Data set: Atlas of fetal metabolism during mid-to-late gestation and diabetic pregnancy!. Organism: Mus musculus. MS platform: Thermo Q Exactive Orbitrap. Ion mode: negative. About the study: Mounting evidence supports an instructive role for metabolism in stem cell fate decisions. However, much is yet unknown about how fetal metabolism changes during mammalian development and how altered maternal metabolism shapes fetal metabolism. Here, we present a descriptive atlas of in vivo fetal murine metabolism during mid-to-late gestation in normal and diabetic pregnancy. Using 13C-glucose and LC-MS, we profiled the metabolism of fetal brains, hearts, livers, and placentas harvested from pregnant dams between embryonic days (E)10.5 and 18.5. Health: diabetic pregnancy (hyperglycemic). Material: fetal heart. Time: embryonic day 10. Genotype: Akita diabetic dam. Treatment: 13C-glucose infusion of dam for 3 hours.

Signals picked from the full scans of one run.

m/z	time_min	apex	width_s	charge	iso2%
383.047	5.61	3.4e4	13	-	-
94.992	5.61	3.3e4	110	-	-
326.984	5.61	3.0e4	29	-	-
116.066	5.61	2.7e4	19	-	-
286.991	5.61	2.7e4	26	-	-
116.057	5.61	2.6e4	23	-	-
324.052	5.61	2.4e4	13	-	-
480.113	5.61	2.3e4	13	-	-
514.099	5.61	2.3e4	26	-	-
437.169	5.61	2.3e4	23	-	-
203.055	5.61	2.1e4	49	-	-
221.081	5.61	1.6e4	20	-	-
110.060	5.61	1.6e4	49	-	-
155.107	5.61	1.5e4	77	-	-
257.103	5.61	1.5e4	26	-	-
157.061	5.61	1.3e4	39	-	-
261.000	5.61	1.2e4	16	-	-
433.123	5.66	2.1e5	20	1	-
372.971	5.66	1.8e5	32	1	-
199.111	5.66	7.9e4	32	-	-
576.163	5.66	7.4e4	20	1	-
293.997	5.66	6.2e4	32	-	-
371.974	5.66	4.9e4	29	-	-
127.075	5.66	4.3e4	39	-	-
280.069	5.66	4.3e4	32	-	-
99.007	5.66	4.0e4	38	-	-
267.051	5.66	3.4e4	32	-	-
364.985	5.66	3.3e4	23	-	-
109.005	5.66	2.3e4	26	-	-
390.981	5.66	2.1e4	26	-	-
598.145	5.66	1.9e4	19	-	-
94.982	5.66	1.9e4	36	-	-
113.034	5.66	1.7e4	32	-	-
132.966	5.66	1.7e4	32	-	-
121.033	5.66	1.6e4	23	-	-
221.031	5.66	1.5e4	29	-	-
285.134	5.66	1.5e4	13	-	-
125.035	5.66	1.4e4	23	-	-
72.968	5.66	1.3e4	29	-	-
183.028	5.72	9.2e4	29	-	-
150.041	5.72	7.6e4	29	-	-
208.028	5.72	5.3e4	32	-	-
128.071	5.72	4.9e4	32	-	-
199.009	5.72	4.7e4	38	-	-
116.104	5.72	3.4e4	16	-	-
116.084	5.72	2.4e4	19	-	-
166.111	5.72	2.2e4	32	-	-
212.092	5.72	2.1e4	29	-	-
312.172	5.72	1.6e4	39	-	-
210.076	5.72	1.4e4	19	-	-
137.986	5.77	3.6e5	32	-	-
173.056	5.77	1.3e5	35	-	-
230.010	5.77	9.6e4	29	-	-
632.172	5.77	8.8e4	116	-	-
189.076	5.77	7.9e4	58	-	-
143.045	5.77	6.8e4	32	-	-
329.088	5.77	4.4e4	29	-	-
180.033	5.77	3.1e4	35	-	-
188.939	5.77	3.0e4	55	-	-
335.095	5.77	2.3e4	16	-	-
139.981	5.77	1.9e4	16	-	-
236.173	5.77	1.4e4	55	-	-
155.070	5.77	1.4e4	26	-	-
122.975	5.83	2.1e5	58	-	-
152.995	5.83	2.1e5	29	1	-
233.078	5.83	1.5e5	32	-	-
215.056	5.83	7.9e4	39	-	-
296.073	5.83	7.1e4	29	-	-
298.913	5.83	4.6e4	61	-	-
220.082	5.83	3.7e4	32	-	-
279.099	5.83	3.0e4	35	-	-
140.977	5.83	2.9e4	84	-	-
209.079	5.83	2.9e4	19	-	-
257.925	5.83	2.3e4	97	-	-
470.009	5.83	2.1e4	32	-	-
94.955	5.83	2.0e4	32	-	-
247.118	5.83	1.8e4	23	-	-
165.076	5.83	1.8e4	22	-	-
355.098	5.83	1.8e4	29	-	-
138.940	5.83	1.7e4	77	-	-
221.060	5.83	1.7e4	22	-	-
215.023	5.83	1.6e4	16	-	-
421.169	5.83	1.5e4	26	-	-
184.994	5.83	1.5e4	52	-	-
339.200	5.83	1.5e4	39	-	-
266.011	5.83	1.5e4	19	-	-
140.985	5.87	1.4e5	74	-	-
206.046	5.87	1.3e5	74	-	-
152.534	5.87	1.1e5	35	-	-
398.100	5.87	1.0e5	25	-	-
250.036	5.87	9.9e4	71	-	-
192.087	5.87	8.9e4	26	-	-
93.044	5.87	8.5e4	32	-	-
155.010	5.87	8.1e4	13	-	-
122.966	5.87	7.1e4	94	-	-
151.025	5.87	5.0e4	39	-	-
217.071	5.87	4.5e4	45	-	-
139.006	5.87	4.2e4	74	-	-
377.141	5.87	3.6e4	68	-	-
134.972	5.87	3.6e4	32	-	-
114.059	5.87	3.1e4	22	-	-
125.096	5.87	3.0e4	26	-	-
350.040	5.87	3.0e4	25	-	-
587.206	5.87	2.4e4	19	-	-
272.019	5.87	2.2e4	61	-	-
290.029	5.87	2.0e4	58	-	-
335.902	5.87	1.8e4	32	-	-
204.912	5.87	1.8e4	25	-	-
235.121	5.87	1.7e4	106	-	-
392.168	5.87	1.6e4	16	-	-
187.035	5.87	1.4e4	26	-	-
209.090	5.87	1.3e4	16	-	-
168.077	5.93	1.2e5	29	-	-
182.955	5.93	1.2e5	123	-	-
182.938	5.93	1.1e5	26	-	-
288.021	5.93	7.2e4	19	-	-
356.092	5.93	5.6e4	29	-	-
154.047	5.93	4.9e4	22	-	-
114.069	5.93	4.8e4	22	-	-
114.087	5.93	4.1e4	19	-	-
184.952	5.93	3.7e4	208	-	-
238.031	5.93	3.6e4	19	-	-
131.070	5.93	2.6e4	52	-	-
326.961	5.93	2.5e4	19	-	-
188.024	5.93	2.5e4	16	-	-
139.998	5.93	2.5e4	19	-	-
251.101	5.93	2.4e4	13	-	-
303.100	5.93	2.4e4	16	-	-
166.956	5.93	2.3e4	91	-	-
260.013	5.93	2.3e4	13	-	-
185.056	5.93	2.3e4	93	-	-
325.144	5.93	2.2e4	35	-	-
231.123	5.93	2.2e4	52	-	-
215.047	5.93	2.2e4	91	-	-
312.102	5.93	2.2e4	26	-	-
202.072	5.93	2.1e4	39	-	-
275.935	5.93	2.0e4	68	-	-
245.066	5.93	2.0e4	51	-	-
253.996	5.93	1.9e4	16	-	-
216.099	5.93	1.9e4	16	-	-
194.031	5.93	1.7e4	19	-	-
225.055	5.93	1.6e4	16	-	-
410.042	5.93	1.5e4	16	-	-
198.038	5.93	1.4e4	19	-	-
158.081	5.93	1.3e4	42	-	-
152.001	5.98	2.7e5	25	-	-
374.103	5.98	9.2e4	29	1	-
784.150	5.98	7.5e4	25	1	-
304.981	5.98	3.0e4	16	-	-
171.040	5.98	2.7e4	84	-	-
172.046	5.98	2.6e4	22	-	-
194.939	5.98	2.4e4	77	-	-
210.043	5.98	2.1e4	19	-	-
333.012	5.98	2.1e4	16	-	-
253.019	5.98	2.1e4	25	-	-
197.957	5.98	2.0e4	100	-	-
342.043	5.98	2.0e4	13	-	-
330.997	5.98	2.0e4	16	-	-
245.103	5.98	2.0e4	49	-	-
329.124	5.98	1.9e4	74	-	-
115.052	5.98	1.8e4	19	-	-
278.985	5.98	1.8e4	13	-	-
136.990	5.98	1.8e4	55	-	-
358.880	5.98	1.8e4	16	-	-
182.988	6.03	1.1e5	42	-	-
282.084	6.03	9.5e4	29	-	-
182.898	6.03	8.8e4	39	-	-
187.108	6.03	6.8e4	29	-	-
114.068	6.03	5.6e4	26	-	-
114.023	6.03	5.0e4	25	-	-
175.072	6.03	4.9e4	29	-	-
114.059	6.03	4.0e4	26	-	-
114.051	6.03	3.9e4	26	-	-
193.050	6.03	3.5e4	35	-	-
352.064	6.03	3.5e4	26	-	-
180.059	6.03	3.3e4	19	-	-
208.934	6.03	3.1e4	22	-	-
391.571	6.03	3.1e4	26	-	-
258.182	6.03	2.0e4	45	-	-
249.061	6.03	1.9e4	22	-	-
138.030	6.03	1.6e4	29	-	-
302.136	6.03	1.6e4	13	-	-
179.034	6.09	3.4e5	32	1	-
202.048	6.09	3.1e5	26	1	-
391.154	6.09	2.5e5	23	1	-
151.060	6.09	2.4e5	29	-	-
383.122	6.09	1.6e5	19	1	-
200.023	6.09	1.6e5	26	-	-
420.144	6.09	1.2e5	35	1	-
300.039	6.09	8.8e4	48	-	-
154.946	6.09	7.4e4	58	-	-
242.041	6.09	7.3e4	23	-	-
143.034	6.09	7.2e4	62	-	-
152.020	6.09	6.9e4	29	-	-
154.025	6.09	6.4e4	36	-	-
192.050	6.09	5.7e4	26	-	-
171.077	6.09	5.7e4	35	-	-
173.957	6.09	5.4e4	52	-	-
413.136	6.09	5.1e4	23	-	-
218.022	6.09	4.2e4	19	-	-
